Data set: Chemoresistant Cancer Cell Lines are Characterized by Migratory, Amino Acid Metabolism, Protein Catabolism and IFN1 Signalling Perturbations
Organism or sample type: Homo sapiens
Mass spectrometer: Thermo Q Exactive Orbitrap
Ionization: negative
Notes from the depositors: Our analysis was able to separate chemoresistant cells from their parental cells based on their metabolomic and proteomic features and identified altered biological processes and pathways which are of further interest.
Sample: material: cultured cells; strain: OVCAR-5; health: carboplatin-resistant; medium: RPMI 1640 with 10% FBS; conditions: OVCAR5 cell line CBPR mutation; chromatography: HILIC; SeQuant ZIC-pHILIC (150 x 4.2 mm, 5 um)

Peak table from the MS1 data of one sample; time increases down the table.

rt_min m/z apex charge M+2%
11.97 127.040 1.6e6 - -
11.97 145.094 1.3e6 - -
11.97 145.079 1.2e6 - -
11.97 218.793 8.6e5 - -
11.97 528.456 8.4e5 - -
11.97 532.451 7.0e5 - -
11.97 526.458 6.8e5 - -
11.97 430.558 4.9e5 - -
11.97 249.782 4.8e5 - -
11.97 356.031 4.5e5 - -
11.97 292.784 3.8e5 - -
11.99 145.076 1.1e6 - -
11.99 145.007 6.9e5 - -
12.03 334.657 1.8e6 - -
12.03 598.389 5.2e5 - -
12.03 386.697 3.5e5 - -
12.05 296.780 3.0e5 - -
12.05 325.692 2.9e5 - -
12.06 384.699 4.1e5 - -
12.08 199.134 3.5e5 - -
12.08 152.995 2.9e5 - -
12.08 208.833 2.8e5 - -
12.08 115.004 2.6e5 - -
12.08 278.711 2.4e5 - -
12.09 372.221 3.4e5 - -
12.09 98.967 2.8e5 - -
12.11 145.028 7.6e5 - -
12.11 175.061 4.1e5 - -
12.11 203.868 3.5e5 - -
12.11 238.108 3.2e5 - -
12.11 196.004 2.6e5 - -
12.12 478.623 2.8e5 - -
12.14 213.970 1.0e6 - -
12.14 452.332 1.0e6 - -
12.14 215.967 7.7e5 - -
12.14 149.045 5.4e5 - -
12.14 197.993 2.5e5 - -
12.15 122.085 1.9e6 - -
12.15 295.072 3.6e5 - -
12.15 203.854 3.4e5 - -
12.15 304.900 3.3e5 - -
12.15 432.555 2.4e5 - -
12.17 117.075 7.9e5 - -
12.17 205.852 4.4e5 - -
12.17 303.730 4.1e5 - -
12.17 195.995 3.5e5 - -
12.20 323.694 4.2e5 - -
12.20 205.812 3.8e5 - -
12.20 168.050 3.6e5 - -
12.20 205.800 3.0e5 - -
12.20 205.858 2.6e5 - -
12.21 321.696 4.6e5 - -
12.21 137.954 2.4e5 - -
12.23 330.662 2.4e6 - -
12.23 328.664 9.8e5 - -
12.23 319.698 2.6e5 - -
12.23 307.726 2.5e5 - -
12.24 118.897 2.7e6 - -
12.24 412.626 2.4e5 - -
12.26 400.129 6.8e5 - -
12.29 105.019 8.5e5 - -
12.31 226.164 5.7e5 - -
12.31 250.036 2.6e5 - -
12.32 170.997 4.9e5 - -
12.34 311.850 5.5e5 - -
12.34 588.204 4.1e5 - -
12.34 315.731 2.7e5 - -
12.34 393.815 2.7e5 - -
12.35 585.203 1.3e6 - -
12.35 193.988 5.6e5 - -
12.35 205.866 3.6e5 - -
12.35 309.851 3.0e5 - -
12.37 211.954 2.1e6 - -
12.37 213.952 1.5e6 - -
12.37 157.123 2.9e5 - -
12.37 305.869 2.8e5 - -
12.37 487.304 2.6e5 - -
12.38 587.201 1.3e6 - -
12.38 300.887 9.7e5 - -
12.38 193.980 5.5e5 - -
12.38 229.791 4.3e5 - -
12.38 191.019 4.0e5 - -
12.38 215.949 3.4e5 - -
12.38 103.999 3.3e5 - -
12.40 179.056 1.2e6 - -
12.40 218.828 4.3e5 - -
12.40 407.657 3.6e5 - -
12.40 269.745 2.4e5 - -
12.41 677.496 9.3e5 - -
12.41 318.724 7.3e5 - -
12.41 304.883 4.8e5 - -
12.41 586.207 4.5e5 - -
12.41 233.981 4.1e5 - -
12.41 91.040 3.5e5 - -
12.43 302.885 1.1e6 - -
12.43 120.070 7.6e5 - -
12.43 145.022 6.7e5 - -
12.43 741.497 5.0e5 - -
12.43 221.789 4.2e5 - -
12.43 313.734 3.2e5 - -
